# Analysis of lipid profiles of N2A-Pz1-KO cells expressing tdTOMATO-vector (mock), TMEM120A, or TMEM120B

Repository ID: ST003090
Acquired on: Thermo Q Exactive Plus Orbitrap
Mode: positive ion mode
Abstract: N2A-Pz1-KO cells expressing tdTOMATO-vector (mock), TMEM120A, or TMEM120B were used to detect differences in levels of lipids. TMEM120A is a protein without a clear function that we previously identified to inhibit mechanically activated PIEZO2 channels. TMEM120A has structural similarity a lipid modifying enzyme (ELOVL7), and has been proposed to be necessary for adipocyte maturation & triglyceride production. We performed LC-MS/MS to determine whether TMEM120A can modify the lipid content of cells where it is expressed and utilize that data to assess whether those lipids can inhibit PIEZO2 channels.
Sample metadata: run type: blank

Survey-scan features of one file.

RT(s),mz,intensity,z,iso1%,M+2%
369,555.889,2.1e5,1,18,-
388,377.191,6.3e4,1,18,-
391,425.156,2.9e5,1,25,4
392,420.201,1.9e5,1,25,-
393,403.174,1.5e5,-,-,-
396,460.268,2.7e5,1,26,-
396,500.280,9.3e4,-,-,-
396,418.221,1.2e5,1,26,-
396,430.202,7.4e4,1,30,-
397,474.284,1.3e6,1,30,5
397,432.237,1.0e6,1,28,4
397,409.161,7.8e5,1,24,3
397,425.135,1.0e5,1,30,-
397,446.253,7.2e4,1,25,-
397,404.206,3.9e6,1,25,3
397,387.179,2.6e6,1,25,3
397,488.300,5.3e5,1,33,5
397,385.164,5.8e4,-,-,-
398,445.232,8.3e4,-,-,-
399,446.237,5.8e4,-,-,-
402,319.186,6.5e5,1,15,-
402,302.159,2.7e5,1,16,-
402,324.141,1.0e5,-,-,-
402,403.279,9.8e4,-,-,-
403,389.264,1.9e5,-,-,-
409,354.939,1.7e5,-,-,-
414,360.956,8.4e4,-,-,-
418,338.003,5.9e4,-,-,-
420,356.279,9.9e4,-,-,-
420,370.295,9.8e4,1,23,-
423,332.994,1.6e5,-,-,-
423,420.201,1.5e5,1,25,-
423,359.206,7.6e4,-,-,-
424,350.966,8.1e4,-,-,-
425,394.243,9.0e4,1,21,-
427,348.966,2.3e5,-,-,-
427,430.243,5.9e4,-,-,-
429,329.005,6.9e5,1,10,34
430,372.912,6.4e4,-,-,-
430,327.007,7.2e5,1,11,-
